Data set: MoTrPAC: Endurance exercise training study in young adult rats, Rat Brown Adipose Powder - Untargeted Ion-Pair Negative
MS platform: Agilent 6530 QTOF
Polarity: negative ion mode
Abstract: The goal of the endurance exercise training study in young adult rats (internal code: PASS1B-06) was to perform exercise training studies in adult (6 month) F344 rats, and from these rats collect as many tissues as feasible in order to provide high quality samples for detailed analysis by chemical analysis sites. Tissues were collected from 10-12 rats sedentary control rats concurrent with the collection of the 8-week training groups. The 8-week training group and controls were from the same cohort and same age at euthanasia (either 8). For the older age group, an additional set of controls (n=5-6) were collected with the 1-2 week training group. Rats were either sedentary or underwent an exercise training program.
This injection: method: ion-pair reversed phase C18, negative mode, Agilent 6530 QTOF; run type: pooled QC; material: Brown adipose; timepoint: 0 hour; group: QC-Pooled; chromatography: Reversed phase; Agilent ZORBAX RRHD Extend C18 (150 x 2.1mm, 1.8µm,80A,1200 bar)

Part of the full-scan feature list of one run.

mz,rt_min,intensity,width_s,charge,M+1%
323.029,6.85,2.2e3,5,-,-
261.029,6.86,9.6e3,8,-,-
387.059,6.86,8.8e3,7,1,13
185.044,6.86,6.6e3,9,-,-
426.078,6.86,5.2e3,6,1,25
345.013,6.86,4.9e3,5,-,-
469.057,6.86,4.1e3,5,-,-
393.076,6.86,3.5e3,6,-,-
434.059,6.86,3.4e3,3,-,-
401.022,6.86,3.2e3,9,-,-
515.066,6.86,3.1e3,4,-,-
308.031,6.86,2.3e3,4,-,-
521.033,6.86,2.2e3,8,-,-
218.981,6.88,3.9e3,10,-,-
300.985,6.88,3.8e3,9,-,-
189.041,6.88,3.7e3,9,-,-
346.058,6.88,3.5e3,5,-,-
743.125,6.88,3.4e3,6,-,-
425.032,6.88,3.3e3,8,-,-
382.991,6.88,2.3e3,7,-,-
180.843,6.90,9.4e3,6,-,-
132.924,6.90,7.5e3,6,-,-
115.921,6.90,4.3e3,19,-,-
374.050,6.90,4.1e3,5,-,-
382.051,6.90,3.7e3,18,-,-
412.060,6.90,2.9e3,4,-,-
385.024,6.90,2.4e3,8,-,-
480.024,6.90,2.4e3,6,-,-
321.088,6.91,4.0e3,7,-,-
412.025,6.91,3.4e3,4,-,-
549.022,6.91,3.2e3,6,-,-
450.037,6.91,3.2e3,5,-,-
488.013,6.91,3.1e3,8,-,-
532.034,6.91,3.0e3,8,-,-
457.985,6.91,2.7e3,4,-,-
248.022,6.93,1.0e4,6,-,-
338.032,6.93,8.3e3,6,-,-
467.075,6.93,7.4e3,6,-,-
406.011,6.93,6.5e3,6,-,-
79.958,6.93,6.2e3,7,-,-
